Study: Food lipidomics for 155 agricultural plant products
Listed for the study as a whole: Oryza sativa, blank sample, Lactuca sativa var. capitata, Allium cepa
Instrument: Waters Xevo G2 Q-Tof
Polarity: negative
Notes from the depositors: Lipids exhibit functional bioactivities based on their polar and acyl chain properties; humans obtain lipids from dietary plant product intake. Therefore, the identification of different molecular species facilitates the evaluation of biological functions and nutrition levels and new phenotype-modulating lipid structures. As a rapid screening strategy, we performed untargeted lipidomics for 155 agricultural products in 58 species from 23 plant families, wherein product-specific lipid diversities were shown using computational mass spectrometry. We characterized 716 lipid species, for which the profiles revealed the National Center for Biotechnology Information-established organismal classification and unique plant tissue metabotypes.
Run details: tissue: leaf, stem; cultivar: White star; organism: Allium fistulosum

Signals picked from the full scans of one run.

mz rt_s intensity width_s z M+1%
669.4347 351 4.4e2 4 - -
767.6587 351 3.4e2 4 - -
690.5976 351 3.0e2 4 - -
796.6403 351 2.2e2 3 - -
821.6147 352 5.4e2 4 - -
823.6188 352 5.9e2 3 - -
896.6710 352 3.1e2 5 - -
899.5283 352 2.7e2 6 1 65
952.7297 353 5.6e2 5 - -
897.6874 354 3.7e2 7 - -
672.4738 354 3.2e2 11 - -
748.6629 354 5.4e2 5 - -
724.6463 354 3.8e2 8 - -
694.4507 354 3.3e2 4 - -
715.6285 354 3.0e2 3 - -
782.6081 354 2.4e2 5 - -
800.5385 354 2.3e2 6 - -
749.6513 355 6.8e2 4 - -
898.6985 355 7.3e2 5 - -
671.4659 355 6.7e2 8 - -
320.7170 355 3.5e2 12 - -
322.7162 355 3.4e2 12 - -
1203.5209 355 2.7e2 7 1 100
101.9319 355 2.6e2 10 - -
888.6709 356 4.1e2 5 - -
589.4826 357 7.5e2 6 1 47
669.4637 358 5.4e2 9 - -
670.4576 358 4.0e2 14 - -
911.6103 358 2.1e2 7 - -
835.6209 360 7.4e2 8 - -
894.6200 361 6.7e2 8 - -
695.4580 361 4.5e2 11 - -
925.6174 361 3.6e2 8 - -
187.9427 361 2.3e2 9 - -
952.5054 362 4.8e2 11 - -
106.0414 362 1.9e2 22 - -
231.9300 364 2.5e2 10 - -
750.6815 365 4.7e2 8 - -
585.4908 365 4.5e2 11 - -
939.5429 365 3.7e2 7 - -
585.4842 366 7.9e2 11 - -
705.6208 366 7.6e2 5 - -
802.5679 367 2.3e2 9 - -
322.7093 369 3.8e2 5 - -
878.6781 369 2.8e2 6 - -
670.4476 369 2.1e2 14 - -
1223.8451 370 5.0e2 5 - -
806.6039 370 3.3e2 5 - -
747.6228 370 2.6e2 8 - -
708.6450 370 7.4e2 5 - -
587.5006 370 5.6e2 5 - -
902.6686 370 5.1e2 5 - -
603.5796 370 4.3e2 4 - -
602.5091 370 2.7e2 2 - -
838.6256 370 1.9e2 7 - -
911.6349 371 4.1e2 13 - -
825.6351 371 3.6e2 5 - -
678.6444 371 2.0e2 3 - -
895.6549 371 1.9e2 4 - -
877.6563 371 8.2e2 9 - -
708.6539 371 6.1e2 6 1 64
873.6778 371 5.9e2 6 - -
899.6710 371 2.7e2 3 - -
616.5336 371 2.3e2 4 - -
746.6160 371 2.3e2 6 - -
672.4566 371 2.0e2 10 - -
904.6853 371 2.0e2 6 - -
798.6675 372 3.5e2 6 - -
763.6102 372 3.0e2 3 - -
899.5178 372 2.8e2 5 - -
671.4589 373 7.2e2 2 - -
615.5113 373 4.2e2 3 - -
900.5336 373 4.1e2 4 - -
691.4202 373 2.9e2 2 - -
960.7526 373 2.4e2 3 - -
843.6060 373 2.1e2 6 - -
219.8433 373 4.0e2 5 - -
1205.5143 373 3.7e2 4 - -
115.9214 373 2.2e2 5 - -
853.6538 374 4.2e2 4 - -
945.7236 374 3.3e2 2 - -
557.4966 374 2.1e2 3 - -
915.6741 375 3.8e2 5 - -
872.5789 375 2.9e2 6 - -
850.6427 375 8.0e2 1 - -
750.6313 375 7.6e2 5 - -
195.8106 375 6.6e2 3 - -
255.8217 375 3.8e2 8 - -
951.4982 375 2.8e2 3 - -
137.0069 375 2.2e2 5 - -
559.4853 375 4.0e2 4 - -
670.4593 375 3.5e2 6 - -
710.6306 375 3.4e2 3 - -
934.6903 375 3.2e2 5 - -
696.4744 375 2.8e2 5 - -
1249.8496 376 2.5e2 4 - -
612.5760 376 2.1e2 3 - -
130.0358 376 1.9e2 3 - -
938.5325 376 6.6e2 3 - -
915.6915 376 6.5e2 2 - -
